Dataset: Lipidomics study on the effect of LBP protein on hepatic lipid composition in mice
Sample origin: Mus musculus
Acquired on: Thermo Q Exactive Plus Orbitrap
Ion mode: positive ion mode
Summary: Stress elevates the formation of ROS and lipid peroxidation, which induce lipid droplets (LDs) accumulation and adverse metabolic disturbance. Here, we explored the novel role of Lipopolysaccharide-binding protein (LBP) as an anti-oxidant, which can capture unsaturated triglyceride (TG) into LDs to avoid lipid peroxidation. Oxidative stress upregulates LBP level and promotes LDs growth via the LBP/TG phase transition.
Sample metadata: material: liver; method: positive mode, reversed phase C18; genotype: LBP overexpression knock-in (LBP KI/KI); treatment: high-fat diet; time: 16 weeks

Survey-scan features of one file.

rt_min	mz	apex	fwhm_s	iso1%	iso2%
11.63	205.123	7.2e4	49	-	-
11.65	380.216	1.4e5	55	-	-
11.65	754.578	1.2e5	5	-	-
11.65	563.447	7.6e4	8	-	-
11.65	239.165	7.5e4	46	-	-
11.65	432.334	7.3e4	64	-	-
11.67	772.589	3.2e5	8	56	-
11.67	466.501	1.1e5	5	-	-
11.67	369.353	8.4e4	20	-	-
11.67	345.899	8.1e4	58	-	-
11.67	546.403	8.1e4	50	-	-
11.70	768.556	1.1e6	8	48	14
11.70	790.537	4.1e5	8	58	-
11.70	717.547	2.0e5	8	-	-
11.70	712.591	1.5e5	5	59	-
11.70	858.525	1.1e5	5	-	-
11.70	846.759	1.1e5	16	-	-
11.72	665.516	1.4e6	7	43	-
11.72	796.590	1.1e6	7	48	13
11.72	660.560	8.5e5	7	44	-
11.72	681.490	4.1e5	7	41	-
11.72	1146.334	4.1e5	6	96	101
11.72	818.571	2.4e5	7	62	-
11.72	1174.346	2.3e5	6	100	-
11.72	1173.344	1.9e5	6	-	-
11.72	804.638	1.5e5	7	-	-
11.74	691.532	9.4e5	7	47	11
11.74	640.567	8.6e4	7	-	-
11.77	686.576	6.6e5	7	47	-
11.77	778.621	5.4e5	7	56	16
11.77	756.639	3.9e5	7	41	-
11.77	707.505	3.1e5	7	-	-
11.77	614.551	1.8e5	6	-	-
11.77	592.570	1.3e5	6	-	-
11.77	824.658	9.2e4	7	-	-
11.77	738.629	9.0e4	6	-	-
11.79	761.657	1.2e5	6	-	-
11.81	619.534	1.8e5	7	-	-
11.81	776.620	8.1e4	6	-	-
11.84	1484.928	3.8e5	7	82	40
